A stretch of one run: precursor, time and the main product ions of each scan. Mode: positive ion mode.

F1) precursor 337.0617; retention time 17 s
BEGIN PEAKS
[132.0026,57]
[138.0529,16]
[146.0185,48]
[160.0327,14]
[169.0350,44]
[175.0457,20]
[178.0082,37]
[203.0768,36]
[204.0243,100]
[221.0518,15]
[233.0525,23]
[261.0444,18]
[279.0556,78]
[337.0625,99]
END PEAKS

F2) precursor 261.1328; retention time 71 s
BEGIN PEAKS
[84.0443,8]
[86.0952,7]
[121.1005,10]
[131.0006,8]
[157.0489,6]
[169.0175,6]
[169.0875,6]
[170.9300,5]
[171.0317,7]
[198.1170,7]
[259.1184,18]
[261.1317,100]
END PEAKS

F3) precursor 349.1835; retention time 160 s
BEGIN PEAKS
[123.0799,7]
[139.0103,5]
[145.0224,5]
[157.0167,7]
[172.9894,6]
[203.0207,7]
[241.0683,5]
[293.1320,5]
[293.1727,7]
[349.1826,100]
END PEAKS

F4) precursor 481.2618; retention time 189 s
BEGIN PEAKS
[157.0181,5]
[181.0872,11]
[209.0802,13]
[235.1281,6]
[237.1086,12]
[265.0994,9]
[277.1434,6]
[279.1185,6]
[293.1353,7]
[295.1220,6]
[295.1550,6]
[296.1660,7]
[297.1276,6]
[481.2616,100]
END PEAKS

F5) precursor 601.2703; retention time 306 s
BEGIN PEAKS
[123.0409,4]
[243.1137,4]
[285.1236,12]
[299.1390,100]
[300.1438,21]
[301.1475,4]
[303.1350,8]
[478.2305,3]
END PEAKS

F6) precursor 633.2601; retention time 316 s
BEGIN PEAKS
[123.0411,27]
[137.0583,18]
[181.0834,28]
[197.0806,21]
[221.1188,19]
[223.0942,19]
[239.1245,24]
[255.1167,37]
[299.1392,100]
[327.1378,32]
[329.1551,19]
[459.3453,28]
[631.3334,18]
[633.2564,35]
END PEAKS

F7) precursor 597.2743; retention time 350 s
BEGIN PEAKS
[123.0415,19]
[137.0578,11]
[193.0834,12]
[195.0972,12]
[197.0768,13]
[209.0782,20]
[223.0924,11]
[237.1084,13]
[255.1219,12]
[297.1244,71]
[298.1280,11]
[311.1407,62]
[312.1404,13]
[597.2722,100]
END PEAKS

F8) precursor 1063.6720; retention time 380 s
BEGIN PEAKS
[104.1067,38]
[181.0817,4]
[184.0737,43]
[483.2499,14]
[502.3300,7]
[520.3415,100]
[521.3439,32]
[522.3459,7]
[542.3202,43]
[543.3256,10]
[544.3397,70]
[545.3444,21]
[566.3186,4]
[1063.6689,18]
END PEAKS

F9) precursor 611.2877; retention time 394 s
BEGIN PEAKS
[123.0415,17]
[181.0835,7]
[195.0983,9]
[197.0791,7]
[209.0781,7]
[237.1118,8]
[279.1167,8]
[309.1311,6]
[311.1396,97]
[312.1424,21]
[313.1552,51]
[314.1552,7]
[341.1569,6]
[611.2855,100]
END PEAKS

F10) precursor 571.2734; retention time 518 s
BEGIN PEAKS
[123.0413,100]
[137.0571,63]
[179.0693,42]
[181.0833,34]
[195.0985,49]
[197.0770,55]
[209.0785,42]
[237.1096,50]
[251.1248,31]
[253.1046,32]
[255.1207,37]
[267.1190,32]
[313.1636,31]
[329.1592,68]
END PEAKS

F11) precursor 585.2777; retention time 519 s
BEGIN PEAKS
[123.0411,7]
[137.0565,7]
[181.0834,10]
[195.1009,5]
[197.0780,7]
[209.0789,8]
[237.1113,5]
[255.1211,4]
[299.1391,100]
[300.1412,24]
[301.1484,4]
[311.1448,4]
[329.1573,10]
[341.1552,6]
END PEAKS

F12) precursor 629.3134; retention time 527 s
BEGIN PEAKS
[123.0422,100]
[137.0572,58]
[181.0835,57]
[195.0976,44]
[197.0782,59]
[209.0771,58]
[237.1083,49]
[253.1396,38]
[255.1194,53]
[313.1627,45]
[323.1478,43]
[327.1397,38]
[329.1569,88]
[369.1884,40]
END PEAKS

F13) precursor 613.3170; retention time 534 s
BEGIN PEAKS
[123.0433,100]
[123.0797,54]
[137.0582,78]
[179.0674,46]
[181.0849,92]
[195.0986,53]
[197.0766,48]
[209.0780,55]
[211.0947,47]
[237.1110,60]
[255.1218,63]
[311.1463,67]
[329.1571,79]
[355.0718,68]
END PEAKS

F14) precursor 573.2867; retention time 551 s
BEGIN PEAKS
[123.0415,100]
[123.0805,31]
[137.0564,62]
[179.1051,31]
[181.0840,53]
[183.0633,34]
[195.0999,52]
[197.0784,62]
[209.0774,46]
[255.1191,58]
[295.1505,36]
[311.1463,40]
[329.1558,72]
[571.4658,87]
END PEAKS

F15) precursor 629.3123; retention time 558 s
BEGIN PEAKS
[123.0415,100]
[137.0570,52]
[179.0692,34]
[181.0834,59]
[193.0839,33]
[195.0983,42]
[197.0791,51]
[209.0788,36]
[237.1096,41]
[255.1200,61]
[311.1465,38]
[323.1465,39]
[329.1566,77]
[627.4997,36]
END PEAKS

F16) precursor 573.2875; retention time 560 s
BEGIN PEAKS
[123.0417,100]
[137.0568,73]
[177.0884,32]
[181.0829,68]
[183.0617,38]
[195.0992,39]
[197.0778,72]
[209.0786,46]
[237.1091,43]
[255.1201,72]
[311.1456,34]
[313.1644,40]
[329.1571,76]
[571.4664,73]
END PEAKS

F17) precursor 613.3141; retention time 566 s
BEGIN PEAKS
[123.0416,100]
[137.0575,59]
[181.0836,76]
[193.0830,41]
[195.1002,40]
[197.0780,54]
[209.0781,47]
[223.0942,39]
[237.1082,70]
[255.1200,49]
[295.1526,48]
[311.1474,67]
[329.1580,67]
[341.1571,60]
END PEAKS

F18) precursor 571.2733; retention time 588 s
BEGIN PEAKS
[123.0416,100]
[123.0799,40]
[137.0580,59]
[181.0840,66]
[195.0994,41]
[197.0783,47]
[209.0793,66]
[237.1084,51]
[255.1203,49]
[267.1203,31]
[295.1515,55]
[311.1434,38]
[329.1577,69]
[569.2958,30]
END PEAKS

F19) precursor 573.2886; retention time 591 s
BEGIN PEAKS
[123.0416,100]
[123.0804,48]
[137.0579,88]
[179.0680,42]
[181.0827,93]
[183.0643,42]
[195.0986,49]
[197.0781,53]
[237.1093,57]
[251.1269,41]
[255.1197,65]
[295.1505,44]
[329.1570,80]
[571.4691,45]
END PEAKS

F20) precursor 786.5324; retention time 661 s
BEGIN PEAKS
[123.0815,8]
[124.0870,100]
[184.0734,10]
[197.0778,8]
[255.1202,8]
[387.1990,8]
[495.2663,32]
[496.2715,12]
[551.3282,46]
[552.3314,14]
[607.3909,43]
[608.3937,19]
[663.4537,38]
[664.4575,18]
END PEAKS

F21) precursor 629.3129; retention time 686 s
BEGIN PEAKS
[123.0416,65]
[137.0563,40]
[181.0833,35]
[195.0987,41]
[197.0784,38]
[209.0781,32]
[237.1091,35]
[255.1208,56]
[311.1462,41]
[313.1590,30]
[323.1451,46]
[325.1618,39]
[329.1565,100]
[341.1544,40]
END PEAKS

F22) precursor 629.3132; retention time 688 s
BEGIN PEAKS
[123.0412,71]
[137.0580,44]
[181.0823,44]
[183.0640,20]
[195.0991,25]
[197.0787,40]
[237.1117,35]
[253.1056,20]
[255.1223,32]
[311.1469,27]
[313.1637,39]
[323.1445,25]
[329.1560,100]
[341.1584,34]
END PEAKS

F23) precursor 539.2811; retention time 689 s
BEGIN PEAKS
[123.0416,30]
[123.0819,13]
[137.0579,14]
[179.0668,16]
[181.0823,33]
[195.0995,14]
[197.0786,21]
[209.0782,16]
[237.1105,26]
[281.2946,20]
[282.2792,100]
[283.2837,29]
[295.1527,22]
[299.3045,20]
END PEAKS

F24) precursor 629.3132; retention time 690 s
BEGIN PEAKS
[123.0415,72]
[137.0576,31]
[181.0847,53]
[183.0617,28]
[195.0976,41]
[197.0771,63]
[209.0777,40]
[237.1126,40]
[255.1191,37]
[311.1474,30]
[313.1601,39]
[323.1481,40]
[325.1610,31]
[329.1572,100]
END PEAKS

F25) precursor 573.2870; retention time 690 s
BEGIN PEAKS
[123.0412,85]
[137.0571,60]
[179.0680,34]
[181.0834,46]
[183.0624,36]
[195.0980,46]
[197.0778,72]
[209.0797,56]
[237.1088,53]
[255.1209,65]
[295.1500,46]
[311.1453,48]
[313.1598,37]
[329.1566,100]
END PEAKS

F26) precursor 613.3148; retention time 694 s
BEGIN PEAKS
[123.0418,79]
[137.0571,47]
[179.0672,43]
[181.0840,61]
[195.1000,64]
[197.0789,42]
[209.0779,56]
[237.1100,60]
[255.1204,45]
[295.1521,51]
[311.1468,45]
[313.1609,44]
[329.1566,100]
[341.1561,39]
END PEAKS

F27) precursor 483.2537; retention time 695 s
BEGIN PEAKS
[123.0413,100]
[137.0566,45]
[179.0679,58]
[181.0833,57]
[193.0828,38]
[195.0996,43]
[209.0773,47]
[223.0942,42]
[237.1094,71]
[251.1250,42]
[255.1209,40]
[267.1207,39]
[295.1523,48]
[483.2561,44]
END PEAKS

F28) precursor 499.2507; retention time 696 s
BEGIN PEAKS
[123.0416,100]
[137.0574,30]
[177.0883,31]
[179.0676,33]
[181.0829,84]
[195.0982,44]
[209.0784,43]
[223.0937,33]
[237.1101,63]
[251.1256,37]
[255.1189,55]
[295.1496,38]
[309.1669,31]
[499.2526,32]
END PEAKS

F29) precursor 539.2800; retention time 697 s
BEGIN PEAKS
[123.0414,100]
[137.0574,34]
[179.1062,32]
[181.0824,57]
[193.0829,50]
[195.0993,39]
[209.0784,49]
[221.1138,37]
[235.1309,40]
[237.1114,55]
[282.2802,99]
[295.1511,64]
[537.2641,36]
[539.2780,44]
END PEAKS

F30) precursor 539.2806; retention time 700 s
BEGIN PEAKS
[123.0415,100]
[177.0891,43]
[179.1047,41]
[181.0818,91]
[193.0827,45]
[195.0995,56]
[209.0775,40]
[221.1147,43]
[223.0951,47]
[235.1283,50]
[237.1100,86]
[282.2794,93]
[295.1158,43]
[295.1502,47]
END PEAKS

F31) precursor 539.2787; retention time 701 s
BEGIN PEAKS
[123.0417,92]
[137.0579,61]
[179.0671,45]
[181.0830,100]
[195.0983,80]
[209.0776,52]
[223.0934,46]
[235.1308,62]
[237.1088,75]
[279.1212,48]
[282.2784,56]
[295.1147,47]
[295.1514,82]
[539.2797,46]
END PEAKS

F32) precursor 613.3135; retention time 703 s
BEGIN PEAKS
[123.0414,81]
[137.0571,42]
[181.0838,50]
[195.0991,56]
[197.0783,44]
[209.0773,49]
[237.1089,49]
[255.1180,47]
[295.1505,60]
[311.1454,52]
[329.1566,100]
[341.1579,39]
[369.1872,38]
[613.3182,39]
END PEAKS

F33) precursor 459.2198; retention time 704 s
BEGIN PEAKS
[123.0414,100]
[137.0570,58]
[139.0727,26]
[179.0671,37]
[181.0837,53]
[183.0618,33]
[197.0793,40]
[209.0779,21]
[237.1094,40]
[255.1204,67]
[269.1373,44]
[325.1638,21]
[329.1549,38]
[457.2366,21]
END PEAKS

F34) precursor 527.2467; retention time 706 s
BEGIN PEAKS
[123.0414,100]
[137.0573,46]
[181.0836,70]
[195.0985,52]
[197.0798,37]
[209.0769,91]
[223.0941,54]
[235.1300,36]
[237.1093,39]
[255.1182,51]
[267.1192,61]
[283.1164,37]
[295.1533,36]
[525.2922,36]
END PEAKS

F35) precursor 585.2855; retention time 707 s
BEGIN PEAKS
[123.0416,96]
[181.0837,72]
[195.0990,47]
[197.0785,52]
[209.0775,72]
[223.0934,44]
[237.1099,54]
[255.1207,56]
[295.1517,53]
[311.1473,51]
[313.1592,48]
[323.1475,46]
[329.1570,100]
[341.1573,42]
END PEAKS

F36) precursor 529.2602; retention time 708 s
BEGIN PEAKS
[123.0409,100]
[137.0581,33]
[179.0669,30]
[181.0835,49]
[195.0970,29]
[197.0785,47]
[209.0781,61]
[211.0943,29]
[223.0931,30]
[237.1102,34]
[251.1235,29]
[255.1182,30]
[267.1201,39]
[329.1548,29]
END PEAKS

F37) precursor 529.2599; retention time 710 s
BEGIN PEAKS
[123.0414,100]
[137.0565,38]
[181.0822,45]
[195.1002,29]
[197.0774,33]
[207.0999,27]
[209.0780,64]
[223.0933,45]
[237.1088,42]
[255.1190,50]
[281.1358,27]
[283.1161,46]
[295.1519,27]
[329.1573,27]
END PEAKS

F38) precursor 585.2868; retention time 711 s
BEGIN PEAKS
[123.0414,84]
[137.0571,43]
[181.0832,57]
[195.0990,39]
[197.0780,46]
[209.0776,42]
[223.0926,33]
[237.1095,30]
[255.1205,45]
[267.1202,31]
[295.1512,31]
[311.1475,41]
[323.1457,31]
[329.1568,100]
END PEAKS

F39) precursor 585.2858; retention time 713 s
BEGIN PEAKS
[123.0418,63]
[137.0566,28]
[181.0837,49]
[197.0794,41]
[209.0777,54]
[223.0944,31]
[237.1096,37]
[255.1201,34]
[267.1212,29]
[311.1468,39]
[323.1451,28]
[325.1613,31]
[329.1575,100]
[341.1555,33]
END PEAKS

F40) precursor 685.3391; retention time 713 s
BEGIN PEAKS
[123.0419,96]
[137.0572,50]
[181.0826,54]
[195.0981,58]
[197.0770,70]
[209.0768,63]
[237.1082,51]
[255.1198,82]
[295.1507,50]
[311.1451,57]
[329.1564,100]
[341.1560,52]
[367.1721,52]
[381.1875,47]
END PEAKS

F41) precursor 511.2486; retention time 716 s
BEGIN PEAKS
[123.0413,100]
[137.0579,37]
[177.0901,36]
[181.0836,82]
[193.0834,56]
[195.0984,49]
[197.0784,39]
[209.0783,63]
[237.1077,59]
[251.1239,37]
[265.1056,47]
[267.1197,73]
[509.2574,38]
[511.2503,38]
END PEAKS

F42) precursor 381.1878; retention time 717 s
BEGIN PEAKS
[121.0630,33]
[123.0411,70]
[179.0671,35]
[179.1029,35]
[181.0818,40]
[193.0827,57]
[195.0990,49]
[209.0788,100]
[223.0935,48]
[235.1279,56]
[237.1097,56]
[323.1447,44]
[379.1761,44]
[381.1859,81]
END PEAKS

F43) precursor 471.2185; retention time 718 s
BEGIN PEAKS
[123.0415,84]
[137.0575,34]
[165.0508,24]
[181.0826,66]
[195.0975,23]
[197.0785,48]
[209.0775,100]
[223.0943,52]
[237.1083,46]
[255.1208,44]
[267.1203,38]
[281.1350,25]
[325.1627,24]
[469.2417,27]
END PEAKS

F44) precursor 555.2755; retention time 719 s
BEGIN PEAKS
[123.0412,86]
[181.0826,100]
[193.0822,51]
[195.0982,65]
[197.0771,43]
[209.0767,47]
[237.1089,50]
[251.1242,56]
[255.1191,41]
[295.1496,56]
[311.1451,42]
[552.6357,77]
[553.2946,53]
[555.2756,42]
END PEAKS

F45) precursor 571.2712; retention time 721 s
BEGIN PEAKS
[123.0419,100]
[137.0571,56]
[181.0834,86]
[193.0828,44]
[195.0999,56]
[197.0774,78]
[209.0786,77]
[223.0932,43]
[237.1096,58]
[255.1194,48]
[267.1190,50]
[295.1523,64]
[311.1441,45]
[329.1559,84]
END PEAKS

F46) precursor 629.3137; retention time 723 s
BEGIN PEAKS
[123.0416,75]
[137.0573,54]
[181.0839,60]
[195.1006,34]
[197.0787,45]
[209.0783,39]
[223.0944,30]
[237.1104,42]
[255.1186,41]
[311.1464,45]
[323.1471,36]
[325.1621,30]
[329.1557,100]
[341.1586,37]
END PEAKS

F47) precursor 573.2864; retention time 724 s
BEGIN PEAKS
[123.0420,100]
[137.0575,48]
[179.0672,32]
[181.0835,68]
[195.0992,61]
[197.0782,71]
[209.0777,38]
[211.0935,32]
[237.1095,30]
[255.1204,64]
[267.1178,33]
[311.1460,32]
[313.1617,31]
[329.1585,62]
END PEAKS

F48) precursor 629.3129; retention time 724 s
BEGIN PEAKS
[123.0418,58]
[137.0567,30]
[181.0836,49]
[195.0986,39]
[197.0789,50]
[209.0784,48]
[237.1106,42]
[255.1184,44]
[311.1466,36]
[313.1608,29]
[323.1460,28]
[325.1620,28]
[329.1556,100]
[341.1567,37]
END PEAKS

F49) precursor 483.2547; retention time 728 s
BEGIN PEAKS
[123.0421,93]
[179.0676,48]
[181.0837,72]
[195.0990,59]
[197.0774,65]
[209.0783,100]
[223.0946,67]
[235.1308,46]
[237.1098,92]
[251.1255,53]
[295.1520,80]
[351.1786,44]
[481.2720,59]
[483.2574,62]
END PEAKS

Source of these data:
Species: Homo sapiens
Instrument: maXis
Preparation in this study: Plasma extracted with methanol, resuspended in 50% methanol; RP-HPLC C18 column, LC-MS/MS on maXis.
Method: RP-HPLC C18, LC-MS/MS, maXis
Dose: 1x dilution
Material: plasma
Extract: methanol, resuspended in 50% methanol
Study: HE test - plasma - untargeted MS
